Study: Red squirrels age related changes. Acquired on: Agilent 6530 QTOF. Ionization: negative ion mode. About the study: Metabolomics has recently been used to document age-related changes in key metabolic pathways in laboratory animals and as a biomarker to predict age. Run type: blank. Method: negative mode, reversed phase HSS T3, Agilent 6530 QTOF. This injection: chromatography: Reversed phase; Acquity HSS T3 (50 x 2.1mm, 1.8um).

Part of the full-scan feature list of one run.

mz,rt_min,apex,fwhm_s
935.571,22.63,1.4e3,3
416.143,22.63,1.4e3,3
475.322,22.63,1.3e3,4
393.124,22.63,1.3e3,4
760.584,22.64,4.5e3,2
383.171,22.64,3.1e3,3
607.453,22.64,2.1e3,6
128.950,22.64,2.1e3,15
391.121,22.64,1.8e3,4
368.165,22.64,1.6e3,5
694.423,22.64,1.5e3,4
451.166,22.64,1.5e3,4
381.090,22.64,1.5e3,3
561.409,22.64,1.4e3,3
812.496,22.64,1.4e3,8
542.339,22.64,9.0e3,3
541.357,22.64,2.0e3,4
136.892,22.64,1.6e3,6
477.345,22.64,1.4e3,4
365.245,22.65,4.4e3,3
401.149,22.65,3.3e3,7
382.147,22.65,3.1e3,5
622.386,22.65,2.2e3,4
375.274,22.65,2.1e3,3
540.423,22.65,1.9e3,5
698.622,22.65,1.6e3,13
495.386,22.65,1.5e3,4
403.146,22.65,1.4e3,5
469.358,22.66,5.7e3,4
551.392,22.66,1.8e3,6
379.276,22.67,5.1e3,21
401.288,22.67,2.4e3,3
844.559,22.67,2.0e3,2
353.274,22.67,1.6e3,3
705.347,22.67,1.6e3,4
834.535,22.68,4.6e3,5
626.322,22.68,4.4e3,6
640.295,22.68,3.3e3,5
285.243,22.68,2.4e3,3
698.321,22.68,2.2e3,3
836.533,22.68,1.5e3,11
654.309,22.69,5.4e3,5
450.303,22.69,3.2e3,5
708.650,22.69,1.6e3,3
508.345,22.69,8.5e3,4
509.372,22.69,4.4e3,3
587.501,22.70,3.5e3,2
309.205,22.70,2.8e3,4
573.488,22.70,2.1e3,3
287.222,22.70,1.4e3,5
385.332,22.71,4.4e3,3
548.298,22.71,3.1e3,5
698.418,22.71,2.1e3,6
673.521,22.72,3.9e3,3
938.684,22.72,3.8e3,2
918.584,22.72,3.6e3,3
500.188,22.72,3.5e3,2
416.323,22.72,2.1e3,2
677.454,22.73,8.6e3,2
427.159,22.73,7.1e3,3
758.425,22.73,4.7e3,2
283.245,22.73,4.1e3,4
894.576,22.73,3.8e3,3
830.530,22.73,1.3e3,4
299.259,22.74,6.6e3,3
385.193,22.74,6.1e3,3
734.423,22.74,6.0e3,3
714.399,22.74,5.8e3,2
476.187,22.74,4.2e3,3
969.645,22.74,3.6e3,3
968.650,22.74,3.3e3,2
387.191,22.74,3.0e3,2
993.646,22.74,2.2e3,2
966.676,22.74,2.0e3,5
690.398,22.74,8.4e3,3
710.422,22.74,7.6e3,4
461.327,22.74,6.6e3,27
437.339,22.74,5.9e3,3
944.647,22.74,4.9e3,3
943.638,22.74,4.8e3,2
870.580,22.74,3.7e3,3
697.441,22.74,3.7e3,3
439.207,22.74,3.4e3,3
931.674,22.74,2.3e3,4
724.406,22.74,2.0e3,3
988.689,22.74,1.7e3,2
507.366,22.75,8.4e3,4
453.358,22.75,8.3e3,7
395.313,22.75,7.9e3,4
533.383,22.75,7.2e3,5
487.338,22.75,6.8e3,6
191.860,22.75,6.5e3,3
919.634,22.75,5.9e3,2
495.394,22.75,5.4e3,4
407.316,22.75,5.4e3,4
405.300,22.75,4.6e3,3
401.292,22.75,4.5e3,3
477.352,22.75,3.7e3,5
907.674,22.75,3.5e3,2
555.408,22.75,2.4e3,5
